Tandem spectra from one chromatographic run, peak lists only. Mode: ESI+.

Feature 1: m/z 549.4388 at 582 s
mz,intensity
311.2934,100
312.2967,28
313.2941,10
547.3484,9
133.0855,7
549.4393,5
280.9071,4
178.1186,4
543.8791,4

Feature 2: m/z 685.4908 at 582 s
mz,intensity
685.4828,100
683.4302,17
683.9012,4
649.3865,3
309.2083,3
292.1577,3
159.0799,3
227.2097,3
615.4409,3
655.4819,3

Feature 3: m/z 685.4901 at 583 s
mz,intensity
685.4869,100
683.4352,22
616.4473,4
681.9400,3
615.4395,3
216.9217,3
601.2627,3
391.0516,3
561.4147,3
489.0293,2

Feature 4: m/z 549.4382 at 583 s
mz,intensity
311.2942,100
312.2967,25
481.2688,10
313.2938,8
549.4420,8
283.1685,8
507.3174,7
547.3652,7
356.3302,7
274.1420,6

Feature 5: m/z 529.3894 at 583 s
mz,intensity
527.3911,100
529.3862,17
527.3058,5
526.2855,4

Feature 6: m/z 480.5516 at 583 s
mz,intensity
480.5485,100
155.1507,9
183.1285,9
460.6682,9
282.7400,9
444.2428,8
265.9557,8
476.3965,8
389.3964,8
447.3272,7

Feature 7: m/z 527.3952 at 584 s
mz,intensity
527.3905,100
525.2887,16
524.5957,5
521.3727,4
525.3740,3
243.1251,2
254.1408,2
157.0554,2
524.3263,2
388.8465,2

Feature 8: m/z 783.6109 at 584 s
mz,intensity
783.6064,100
781.5009,7
781.5673,4
343.2834,3
295.0392,3
307.9006,3
336.2045,3
382.8494,3
582.3558,3
276.1391,2

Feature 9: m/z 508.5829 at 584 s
mz,intensity
508.5777,100
256.2995,8
372.1574,5
311.2892,5
437.2410,5
258.2675,5
309.1941,5
189.1318,5
235.1377,5
284.2917,5

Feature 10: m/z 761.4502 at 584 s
mz,intensity
761.4487,100
518.4342,11
298.2717,11
759.4766,11
270.2394,10
196.1592,10
596.3725,10
449.3372,10
300.9762,9
690.4587,9

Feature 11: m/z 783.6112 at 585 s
mz,intensity
783.6060,100
781.5621,2
226.9538,2
781.5123,2
261.1326,1
779.5602,1
527.1010,1
781.3869,1
422.2836,1
126.9397,1

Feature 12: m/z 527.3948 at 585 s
mz,intensity
527.3912,100
525.2900,12
524.6027,9
525.6079,6
523.6058,5
525.5851,5
232.1290,4
184.8900,4
525.3743,3
188.1013,3

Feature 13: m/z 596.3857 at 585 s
mz,intensity
596.3820,100
594.4016,24
199.1673,18
593.9064,8
227.2012,7
226.9487,5
200.1728,5
593.3976,4
357.2173,4
430.2471,4

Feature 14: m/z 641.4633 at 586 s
mz,intensity
641.4589,100
639.4071,15
331.1675,5
599.4156,4
604.3851,3
508.9099,3
611.3636,3
637.9040,2
359.2779,2
558.3911,2

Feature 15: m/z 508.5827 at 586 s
mz,intensity
508.5797,100
257.2674,4
255.2252,4
429.3105,4
170.0312,4
128.0701,4
262.1426,4
141.0176,4
233.2250,4
390.3158,4

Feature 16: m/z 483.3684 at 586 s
mz,intensity
483.3639,100
481.5489,46
480.5520,46
481.2604,36
274.1386,6
318.1296,5
227.0626,5
143.9946,5
257.1302,5
270.2213,5

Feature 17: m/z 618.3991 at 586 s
mz,intensity
615.4384,100
618.3927,88
616.4401,38
615.9197,10
499.1112,8
337.3227,7
589.3507,7
558.8474,7
362.9276,7
226.9511,7

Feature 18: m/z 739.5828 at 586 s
mz,intensity
739.5778,100
217.1067,6
659.5137,3
737.4479,3
292.1729,3
470.3456,3
545.4535,2
517.3981,2
539.3725,2
540.3608,2

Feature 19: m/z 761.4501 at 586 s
mz,intensity
761.4445,100
430.3498,11
358.2927,8
386.3188,7
298.2728,6
758.0176,6
758.5336,6
270.2397,6
757.5744,5
759.5275,5

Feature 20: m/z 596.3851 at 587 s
mz,intensity
596.3809,100
227.1959,9
594.4039,7
593.9028,6
199.1696,6
525.2924,5
311.2904,4
489.4471,4
301.6982,4
112.0438,4

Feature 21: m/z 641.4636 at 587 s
mz,intensity
641.4564,100
639.4050,23
639.5013,4
558.4331,4
638.4653,4
283.2608,3
414.1836,3
453.3242,3
232.0986,3
597.3448,3

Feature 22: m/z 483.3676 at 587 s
mz,intensity
483.3651,100
480.5500,77
481.5514,61
481.2613,26
480.8199,7
329.2617,7
384.2330,7
480.7894,7
448.6960,6
433.4274,6

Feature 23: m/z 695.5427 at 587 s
mz,intensity
695.5502,100
473.3629,5
692.4745,5
248.1464,4
474.3715,3
693.4911,3
311.2996,3
424.3021,3
427.3249,2
253.2448,2

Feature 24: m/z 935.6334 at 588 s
mz,intensity
935.6227,100
226.9469,16
885.6204,11
931.5532,11
395.2343,10
484.3527,10
515.3820,10
871.6590,10
275.1973,9
529.3604,9

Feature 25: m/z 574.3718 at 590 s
mz,intensity
574.3668,100
572.3913,13
571.8902,12
199.1659,7
571.4123,6
227.1989,5
571.3013,3
571.3533,3
255.2284,2
447.7103,2

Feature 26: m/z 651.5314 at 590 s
mz,intensity
651.5272,100
227.2007,17
171.1347,6
569.4536,6
585.3713,4
635.5204,4
549.3184,4
612.4510,4
620.4216,4
98.9881,4

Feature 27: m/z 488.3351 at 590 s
mz,intensity
488.3299,100
486.3564,17
485.7912,14
485.2942,13
477.8397,10
210.1176,9
144.0710,9
413.2688,9
273.1476,8
485.1154,8

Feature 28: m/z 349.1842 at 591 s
mz,intensity
349.1832,100
333.3011,10
161.1272,10
292.2324,7
98.9802,7
140.1586,6
279.9125,6
335.0584,5
347.1585,5
347.1217,5

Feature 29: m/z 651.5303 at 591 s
mz,intensity
651.5253,100
649.4453,3
226.9513,3
545.4630,2
382.2897,2
546.4661,2
227.2014,1
172.1371,1
310.1852,1
362.0747,1

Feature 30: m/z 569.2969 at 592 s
mz,intensity
569.3013,100
142.9387,33
226.9498,26
199.1680,24
279.2323,21
362.9295,20
449.3318,16
271.3183,15
488.3292,12
430.9099,12

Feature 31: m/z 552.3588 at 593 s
mz,intensity
552.3522,100
199.1689,9
550.3754,8
227.2012,7
549.8768,7
550.6178,7
508.5407,5
509.2602,4
108.0809,4
545.4675,4

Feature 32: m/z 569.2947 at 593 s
mz,intensity
430.9168,100
142.9366,89
226.9568,69
294.9344,60
449.3429,56
158.9631,52
293.0802,46
489.3357,46
278.2069,45
566.3867,41

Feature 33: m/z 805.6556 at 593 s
mz,intensity
413.2632,100
414.2664,99
226.2128,63
254.2413,50
226.9535,49
741.4475,39
605.4915,36
480.4562,36
430.9178,35
704.5323,34

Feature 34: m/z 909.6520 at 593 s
mz,intensity
909.6459,100
226.9513,26
522.5970,24
770.8398,10
504.3450,9
907.5830,9
314.2543,8
906.7324,8
907.5430,8
634.8645,7

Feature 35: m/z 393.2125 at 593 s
mz,intensity
149.0228,100
391.3507,58
158.9744,35
351.9480,35
113.1293,33
287.2094,33
327.9235,32
378.3610,32
378.3881,32
167.0340,30

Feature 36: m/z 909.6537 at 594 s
mz,intensity
909.6499,100
226.9480,15
522.5970,8
522.5463,7
323.1733,6
221.9722,5
362.9211,5
498.9399,5
826.1516,5
523.5646,5

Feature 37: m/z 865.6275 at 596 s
mz,intensity
865.6216,100
863.5616,7
388.8504,6
226.9450,5
861.6526,5
863.4808,5
611.4463,5
727.5469,4
320.8645,4
386.2918,4

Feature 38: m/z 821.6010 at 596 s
mz,intensity
821.5964,100
226.9493,25
818.5528,16
150.1320,11
582.2212,11
819.5716,11
265.9609,11
745.4357,11
622.7336,11
207.1410,10

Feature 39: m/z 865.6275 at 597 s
mz,intensity
865.6227,100
863.5694,4
226.9500,4
504.2466,3
768.3696,3
608.4040,3
306.3172,3
429.2363,3
660.8224,3
665.4197,3

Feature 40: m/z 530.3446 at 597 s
mz,intensity
530.3408,100
527.8662,7
227.2004,6
528.3643,4
199.1702,4
480.7635,3
527.2901,3
486.7739,3
255.2296,3
323.9852,3

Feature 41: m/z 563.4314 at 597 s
mz,intensity
563.4293,100
530.3383,52
530.8444,44
561.3971,24
226.9487,20
315.1859,16
560.3431,16
531.3484,14
362.9161,12
497.3273,10

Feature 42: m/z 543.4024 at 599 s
mz,intensity
543.3971,100
253.2121,28
235.2072,13
495.8355,13
171.1413,12
465.5470,11
217.0537,11
149.1365,10
255.2276,10
271.2318,10

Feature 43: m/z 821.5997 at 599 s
mz,intensity
821.5972,100
817.6468,4
430.9414,4
819.5184,3
352.2246,3
684.3594,3
144.0592,3
432.1735,3
495.3083,3
492.2257,3

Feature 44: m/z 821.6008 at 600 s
mz,intensity
821.5926,100
226.9505,4
356.1044,4
319.2236,3
819.5358,3
638.7734,3
819.6033,3
753.4448,3
140.0690,2
514.7901,2

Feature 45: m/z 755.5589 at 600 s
mz,intensity
755.5519,100
673.5238,17
674.5239,12
752.5221,12
338.2095,11
543.8552,10
562.3435,9
685.4832,9
192.0690,8
709.0746,8

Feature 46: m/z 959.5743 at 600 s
mz,intensity
959.5679,100
657.3513,27
658.3501,12
311.2569,9
797.5123,9
226.9533,8
655.3356,7
957.6453,7
956.5567,7
310.2517,7

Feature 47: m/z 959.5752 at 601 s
mz,intensity
959.5698,100
657.3475,18
705.3497,9
797.5140,8
658.3428,8
659.3683,7
495.2947,6
957.6379,5
955.6046,5
727.4884,5

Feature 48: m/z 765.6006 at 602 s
mz,intensity
765.5925,100
695.5544,60
696.5554,29
717.5935,22
479.4582,16
158.9644,16
718.6066,16
697.5588,14
762.5437,13
763.5361,11

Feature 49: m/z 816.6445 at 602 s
mz,intensity
816.6392,100
699.3783,34
259.1801,32
479.1939,32
814.4819,32
772.0684,32
475.9492,31
799.6059,30
455.2803,29
268.1544,29

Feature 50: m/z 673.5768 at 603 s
mz,intensity
254.2461,100
226.2157,96
673.5727,95
479.4560,71
480.4563,28
445.3631,14
238.1644,14
256.2503,12
255.2473,12
473.3913,11

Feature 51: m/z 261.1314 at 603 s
mz,intensity
261.1305,100
259.1125,13
258.2742,7
185.0080,6
219.9546,6
259.1449,5

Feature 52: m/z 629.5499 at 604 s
mz,intensity
226.2154,100
629.5431,92
254.2464,91
479.4554,75
480.4593,22
429.3631,22
401.3358,18
227.2196,18
255.2471,16
447.3752,9

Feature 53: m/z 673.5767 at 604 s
mz,intensity
673.5719,100
226.2153,95
254.2459,88
479.4537,69
480.4569,21
629.5413,18
445.3594,17
282.2753,17
473.3922,13
198.1851,12

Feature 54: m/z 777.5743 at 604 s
mz,intensity
777.5667,100
413.2661,14
775.4542,12
393.2955,11
655.5034,6
656.5151,3
371.3177,3
301.1341,3
775.0084,3
712.9160,2

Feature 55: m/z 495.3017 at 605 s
mz,intensity
495.2979,100
413.2616,7
492.5463,7
226.9505,6
158.9607,5
362.9254,4
117.0879,4
453.7898,4
493.3819,4
227.2001,3

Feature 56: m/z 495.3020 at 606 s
mz,intensity
495.2964,100
226.9490,11
171.1358,6
493.5544,6
413.2656,6
414.2637,5
492.5450,4
270.3193,4
358.9683,3
108.0808,3

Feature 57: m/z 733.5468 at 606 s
mz,intensity
733.5409,100
731.4907,7
669.4092,3
226.9492,3
541.2776,2
430.9264,2
184.9508,2
714.9483,2
730.4108,2
261.0865,2

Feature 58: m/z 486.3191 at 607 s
mz,intensity
486.3152,100
319.1389,7
313.2922,6
199.1685,6
412.3676,6
234.7902,5
316.8426,5
161.0668,5
476.3275,5
233.1888,5

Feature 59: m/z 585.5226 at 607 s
mz,intensity
585.5168,100
254.2463,81
479.4550,77
226.2143,68
480.4577,32
582.3989,29
255.2502,24
385.3354,22
227.2152,22
176.1400,20

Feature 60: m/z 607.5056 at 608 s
mz,intensity
607.5004,100
605.4257,3
605.3632,1
593.3585,1
605.8983,1
205.1951,1
525.4621,1
314.1804,1
344.8083,1
365.3242,1

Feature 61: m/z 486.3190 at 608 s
mz,intensity
486.3127,100
483.3059,18
226.9488,15
483.8277,11
392.8248,10
265.9590,10
469.8122,10
199.1674,10
473.4645,9
437.7229,9

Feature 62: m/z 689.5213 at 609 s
mz,intensity
689.5154,100
687.4651,12
685.5793,3
226.9499,3
687.3653,3
279.2470,3
247.2348,2
687.0327,2
129.9850,2
190.9923,2

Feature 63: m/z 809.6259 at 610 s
mz,intensity
809.6182,100
634.8815,14
226.9457,14
635.3630,11
807.5400,11
265.9672,10
807.6174,10
253.0771,10
584.4005,10
679.4266,10

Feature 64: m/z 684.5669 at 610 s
mz,intensity
684.5571,100
667.5320,35
681.4393,28
311.2922,20
613.3280,20
226.2147,17
617.4175,16
647.4182,15
177.1084,13
509.3186,12

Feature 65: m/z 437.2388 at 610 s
mz,intensity
437.2341,100
209.0101,10
313.3059,10
321.8751,10
203.1275,9
320.8653,9
201.0367,9
421.3680,9
162.9931,8
417.4632,8

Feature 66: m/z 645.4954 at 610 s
mz,intensity
645.4891,100
643.4462,33
642.9399,18
575.3791,18
607.4324,11
643.5061,11
231.2142,10
629.4420,10
635.4604,9
636.4321,8

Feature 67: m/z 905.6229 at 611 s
mz,intensity
905.6163,100
227.1997,5
226.9515,4
901.6608,3
199.1668,2
200.1768,2
902.6716,2
591.2596,2
362.9249,2
902.5528,1

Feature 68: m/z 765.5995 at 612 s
mz,intensity
765.5905,100
763.5171,8
498.8991,8
762.5122,6
226.2236,4
264.1872,4
205.0639,4
762.4130,4
293.2029,4
761.4574,4

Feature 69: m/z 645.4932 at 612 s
mz,intensity
645.4894,100
643.4359,24
642.4341,5
642.4966,4
226.9547,3
643.0820,3
643.9656,3
170.8288,3
546.3137,3
642.9152,3

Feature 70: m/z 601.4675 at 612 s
mz,intensity
601.4594,100
599.5458,17
599.3293,16
255.2316,13
597.4716,10
362.9352,10
475.8101,9
479.1284,9
316.1624,9
598.4114,9

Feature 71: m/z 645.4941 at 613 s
mz,intensity
645.4904,100
643.4414,10
227.1944,2
226.9513,2
642.8856,2
643.3580,2
642.3809,2
620.5657,2
607.6044,2
390.1706,2

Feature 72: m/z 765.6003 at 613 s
mz,intensity
765.5934,100
762.5073,7
430.9154,7
226.9524,6
566.8784,5
539.4185,5
763.5283,4
318.3073,4
254.2343,4
669.7866,4

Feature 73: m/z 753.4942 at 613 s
mz,intensity
753.4877,100
709.3728,9
751.5090,6
720.4631,5
709.4931,5
751.4511,5
721.4597,4
711.3830,4
712.3828,4
696.3448,4

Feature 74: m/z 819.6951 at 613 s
mz,intensity
819.6890,100
226.9502,24
816.5156,21
815.5222,20
656.3383,19
817.5236,19
508.5673,12
291.1788,11
614.9017,11
531.4191,10

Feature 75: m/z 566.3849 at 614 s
mz,intensity
566.3817,100
288.0828,81
289.0861,9
430.9111,9
362.9279,5
226.9497,4

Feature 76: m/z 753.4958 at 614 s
mz,intensity
753.4894,100
709.3763,11
721.4592,8
751.5261,7
712.3823,7
711.3867,6
720.4582,6
720.9725,6
709.5012,5
710.5077,5

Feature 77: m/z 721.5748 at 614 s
mz,intensity
721.5698,100
227.1981,9
310.0660,6
718.9814,6
717.9888,5
719.4897,5
718.4824,4
181.0273,3
657.3626,3
525.5039,2

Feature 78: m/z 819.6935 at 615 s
mz,intensity
819.6894,100
815.5136,25
816.5112,20
226.9509,16
817.5457,13
817.4877,10
751.2578,9
259.2189,9
509.2791,9
439.9333,8

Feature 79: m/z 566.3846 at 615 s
mz,intensity
566.3824,100
288.0841,67
289.0867,17
430.9163,9
362.9263,6
226.9538,4
564.3651,4
290.0860,4
563.3615,4
294.9400,3

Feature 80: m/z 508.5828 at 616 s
mz,intensity
508.5786,100
256.2657,5
284.3031,4
505.3414,4
270.3366,3
506.3616,3
441.2931,3
320.1571,3
372.9575,3
501.3382,3

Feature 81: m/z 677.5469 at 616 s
mz,intensity
677.5442,100
675.4692,5
265.9661,3
401.9349,2
675.5565,2
537.5076,2
613.3361,2
419.2758,2
661.4616,2
530.8972,2

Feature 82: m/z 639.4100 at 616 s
mz,intensity
639.4103,100
603.3847,22
636.4128,20
603.8824,17
637.4200,16
637.9058,15
569.3160,14
570.3060,13
623.5193,12
165.0085,11

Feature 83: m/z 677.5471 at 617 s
mz,intensity
677.5430,100
173.0775,2
675.4592,2
227.1977,2
401.9380,1
629.5271,1
673.9554,1
674.9467,1
177.1133,1
324.2684,1

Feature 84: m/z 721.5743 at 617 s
mz,intensity
721.5665,100
227.1995,13
718.4816,8
717.9900,7
719.5062,4
229.2070,4
254.2419,4
719.3279,3
226.9493,3
705.4867,3

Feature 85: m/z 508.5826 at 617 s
mz,intensity
508.5798,100
184.9808,6
437.2306,5
284.2953,5
256.2626,5
441.3046,4
270.3242,4
133.0986,3
166.0939,3
338.3490,3

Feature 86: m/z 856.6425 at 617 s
mz,intensity
856.6411,100
227.2000,47
199.1693,45
853.6033,44
853.4721,26
200.1701,20
854.5809,18
228.2011,18
226.9557,17
854.6041,17

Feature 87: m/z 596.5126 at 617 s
mz,intensity
596.5122,100
593.3869,85
227.1990,64
255.2366,60
525.3032,57
579.4807,56
594.3854,56
319.2240,51
430.9205,50
581.5207,48

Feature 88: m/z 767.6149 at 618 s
mz,intensity
767.6135,100
226.9495,37
765.5470,24
158.9580,17
698.9597,13
765.6417,12
549.9252,11
580.9929,11
199.0971,11
362.8708,11

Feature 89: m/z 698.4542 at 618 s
mz,intensity
698.4476,100
695.9691,13
227.1987,11
696.4745,11
695.5472,4
696.5520,4
226.9487,3
430.9118,3
566.8968,2
228.2030,2

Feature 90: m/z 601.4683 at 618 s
mz,intensity
601.4620,100
226.9508,4
430.9199,4
599.4916,3
345.1811,3
382.2301,3
142.9407,3
545.9783,3
155.1455,3
158.9642,3

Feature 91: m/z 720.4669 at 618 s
mz,intensity
720.4633,100
717.9861,49
227.2017,43
717.4459,26
716.4121,23
716.9452,22
227.9510,21
165.0872,21
297.2035,21
255.2259,19

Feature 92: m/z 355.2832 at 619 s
mz,intensity
355.2798,100
316.1833,18
353.3580,12
352.3555,10
274.9727,8
277.1685,8
283.1749,8
287.1778,8
323.1650,8
213.0809,7

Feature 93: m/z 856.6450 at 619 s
mz,intensity
856.6410,100
171.1365,83
255.2301,81
853.6016,63
158.9634,52
854.5930,48
226.9503,27
791.5557,26
430.9124,24
237.1315,22

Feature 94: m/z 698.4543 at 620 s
mz,intensity
698.4487,100
695.9711,16
696.4723,11
227.1998,8
695.5527,3
696.5369,2
228.2016,2
430.9141,2
695.3140,1
566.8989,1

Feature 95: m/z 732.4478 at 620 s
mz,intensity
698.4481,100
698.9487,74
699.4510,37
699.9565,18
728.4634,17
158.9652,12
729.4734,12
730.4780,9
730.5225,8
226.9496,6

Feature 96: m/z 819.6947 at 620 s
mz,intensity
817.5619,100
819.6925,37
815.5113,8
816.5142,4

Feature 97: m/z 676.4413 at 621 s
mz,intensity
676.4348,100
674.4604,14
673.9538,13
228.1989,8
227.1977,8
200.9493,6
673.3588,6
421.2334,6
673.4705,5
613.3514,5

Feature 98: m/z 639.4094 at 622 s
mz,intensity
639.4086,100
569.3104,15
621.3636,14
442.8723,13
637.3804,12
311.2858,11
226.9510,11
553.8997,11
139.0792,10
570.3062,10

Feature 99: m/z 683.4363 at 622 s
mz,intensity
683.4354,100
681.4282,16
680.4598,15
680.5548,14
679.5535,13
680.4178,13
265.9643,11
176.1346,11
513.2161,11
580.8970,10

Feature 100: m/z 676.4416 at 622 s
mz,intensity
676.4370,100
673.9588,21
674.4597,14
227.1991,10
228.2047,2
226.9442,1
674.3734,1
158.9626,1
512.4937,1
333.1930,1

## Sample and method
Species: Cyanobacteria
Instrument: maXis
Preparation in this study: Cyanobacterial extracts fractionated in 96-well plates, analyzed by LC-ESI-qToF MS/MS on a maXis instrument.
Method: LC-ESI-qToF MS/MS, maXis
Dataset: Cyanobacteria
